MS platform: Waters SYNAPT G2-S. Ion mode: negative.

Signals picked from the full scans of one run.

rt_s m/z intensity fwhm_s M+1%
943 223.029 6.5e2 168 -
943 866.594 3.6e2 177 68
943 873.609 3.1e2 35 -
946 821.688 7.2e2 32 67
946 987.790 4.1e2 82 -
946 249.033 3.0e2 110 -
946 339.178 3.0e2 55 -
946 850.750 2.9e2 40 -
946 332.922 2.9e2 29 -
946 367.227 2.8e2 35 -
949 738.698 1.4e3 17 46
949 808.740 4.9e2 41 -
949 820.739 4.8e2 29 -
952 812.735 1.6e3 20 48
952 782.723 1.5e3 20 -
952 780.706 7.2e2 23 -
952 850.723 3.5e2 23 -
952 849.720 3.4e2 35 -
952 270.963 3.0e2 64 -
955 750.699 1.1e3 17 -
955 715.661 5.8e2 17 -
955 835.704 5.6e2 29 -
955 954.653 5.6e2 101 90
955 949.675 5.2e2 17 -
955 795.599 4.8e2 110 -
955 295.176 4.2e2 29 -
955 864.764 4.0e2 38 -
955 186.038 4.0e2 347 -
959 805.624 3.1e3 107 62
959 822.756 5.6e2 14 59
959 1064.654 2.8e2 32 -
959 485.348 2.8e2 73 -
963 796.740 2.4e3 12 48
963 752.714 2.0e3 17 -
963 786.707 6.5e2 41 -
963 239.129 4.6e2 186 -
963 941.646 3.6e2 14 -
963 864.734 3.2e2 17 -
966 729.677 3.4e3 17 50
966 755.692 1.5e3 17 63
966 781.710 6.9e2 17 -
966 281.176 5.3e2 256 -
966 243.196 3.5e2 140 -
966 353.215 3.2e2 44 -
969 835.617 5.3e2 151 -
969 1028.843 3.3e2 12 -
972 309.146 1.3e3 350 -
972 766.731 1.1e3 15 -
972 717.676 5.7e2 12 -
972 348.954 4.6e2 180 -
972 517.194 3.8e2 238 -
972 297.170 3.1e2 232 -
975 778.732 1.4e3 18 -
975 810.757 1.2e3 12 -
975 743.692 1.0e3 15 -
975 865.590 4.9e2 136 -
975 833.657 4.3e2 111 -
975 892.799 3.3e2 24 -
975 956.656 2.9e2 84 -
975 880.673 2.8e2 44 -
978 250.961 5.3e2 203 -
978 836.619 4.0e2 113 65
978 405.267 3.5e2 61 -
978 103.976 3.4e2 73 -
978 367.285 3.4e2 270 -
978 241.047 3.2e2 84 -
978 413.235 3.0e2 87 -
981 780.744 1.8e3 14 -
981 731.692 1.7e3 17 -
981 964.852 4.6e2 38 58
981 378.918 3.8e2 277 -
981 180.997 3.4e2 32 -
981 229.145 3.2e2 50 -
981 237.078 3.0e2 250 -
981 921.834 2.8e2 20 -
984 757.709 2.4e3 17 53
984 154.973 1.5e3 229 -
984 783.724 1.3e3 14 -
984 187.098 7.7e2 180 -
984 269.212 6.4e2 293 -
984 116.921 6.3e2 370 -
984 239.064 3.8e2 168 -
984 203.060 3.2e2 95 -
984 298.957 2.8e2 73 -
988 242.944 9.9e2 277 -
988 479.375 5.5e2 171 -
988 954.653 4.7e2 41 -
988 1055.873 4.7e2 20 -
988 876.803 4.0e2 17 -
988 171.066 3.9e2 98 -
988 197.155 3.8e2 370 -
988 327.217 3.2e2 52 -
991 200.964 9.6e2 197 -
991 220.147 7.5e2 187 -
991 237.110 6.0e2 235 -
991 771.722 4.3e2 14 -
991 409.311 3.9e2 177 -
991 439.379 2.8e2 26 -
994 100.933 2.9e3 370 -
994 221.154 1.7e3 235 27
994 204.970 1.2e3 238 -
994 196.025 1.1e3 242 -
994 966.871 1.0e3 12 -
994 361.165 8.6e2 207 -
994 152.978 7.0e2 232 -
994 473.307 4.4e2 206 -
994 167.107 4.3e2 186 -
994 243.160 3.0e2 29 -
994 445.147 3.0e2 113 -
994 954.658 2.8e2 58 -
998 294.180 2.0e3 361 22
998 271.228 1.5e3 232 -
998 195.066 6.6e2 274 -
998 949.865 6.3e2 26 -
998 948.861 6.3e2 32 -
998 193.160 5.7e2 96 -
998 291.160 5.2e2 274 -
998 227.129 5.0e2 311 -
998 173.082 4.5e2 315 -
998 831.658 3.9e2 151 72
998 223.119 3.6e2 70 -
998 938.837 3.6e2 26 -
998 295.155 3.4e2 183 -
998 377.160 3.3e2 134 -
998 198.968 3.1e2 148 -
998 224.803 3.0e2 78 -
998 201.113 3.0e2 270 -
998 475.171 2.8e2 58 -
1001 808.775 1.4e3 12 -
1001 236.908 1.1e3 197 -
1001 211.098 7.6e2 113 -
1001 785.736 7.0e2 20 -
1001 197.963 5.3e2 116 -
1001 788.979 5.3e2 61 -
1001 285.244 4.9e2 213 -
1001 1060.839 3.3e2 29 -
1004 713.474 2.4e3 849 40
1004 962.876 6.8e2 29 -
1004 241.145 5.5e2 364 -
1004 441.203 3.3e2 206 -
1004 934.852 3.1e2 23 -
1007 877.664 1.9e3 104 78
1007 333.135 6.4e2 328 -
1007 904.834 4.8e2 18 -
1007 93.035 4.8e2 239 -
1007 285.207 4.4e2 244 -
1007 142.980 4.2e2 296 -
1007 952.849 4.2e2 20 87
1007 156.981 4.1e2 235 -
1007 874.708 3.0e2 81 -
1007 287.222 2.8e2 29 -
1010 293.177 1.1e4 361 -
1010 158.976 6.2e3 270 16
1010 723.503 1.1e3 321 -
1010 274.982 7.9e2 156 -
1010 950.872 7.5e2 11 -
1010 429.152 5.9e2 92 -
1010 180.991 5.5e2 370 -
1010 270.208 5.0e2 361 -
1010 343.213 4.8e2 229 -
1010 337.238 4.7e2 235 -
1010 323.187 4.1e2 84 -
1010 225.149 3.7e2 192 -
1010 272.231 3.6e2 122 -
1010 215.166 3.5e2 67 -
1010 165.020 3.5e2 20 -
1010 315.195 3.3e2 156 -
1010 284.268 2.8e2 66 -
1013 294.950 3.2e3 200 -
1013 236.105 2.3e3 241 -
1013 219.175 7.0e2 76 -
1013 283.191 6.6e2 197 -
1013 977.895 5.0e2 29 -
1013 395.245 4.7e2 297 -
1013 257.212 4.7e2 105 -
1013 507.147 3.9e2 203 -
1013 287.187 3.5e2 236 -
1013 477.157 3.5e2 206 -
1013 613.396 3.1e2 212 -
1013 213.113 2.8e2 23 -
1017 919.711 1.8e3 98 -
1017 964.886 5.4e2 26 -
1017 101.934 4.9e2 363 -
1017 979.677 3.3e2 92 72
1017 136.863 3.0e2 38 -
1017 299.187 2.9e2 78 -
1017 283.228 2.8e2 61 -
1020 309.172 4.2e3 361 21
1020 128.035 8.0e2 303 -
1020 990.907 5.0e2 29 66
1020 273.962 4.7e2 165 -
1020 339.254 3.7e2 221 -
1020 249.186 3.5e2 244 -
1020 327.218 3.4e2 23 -
1020 485.349 2.9e2 66 -
1020 165.029 2.8e2 32 -
1023 137.024 2.1e3 286 -
1023 932.866 8.6e2 12 -
1023 988.794 6.1e2 127 64
1023 922.714 3.9e2 119 -
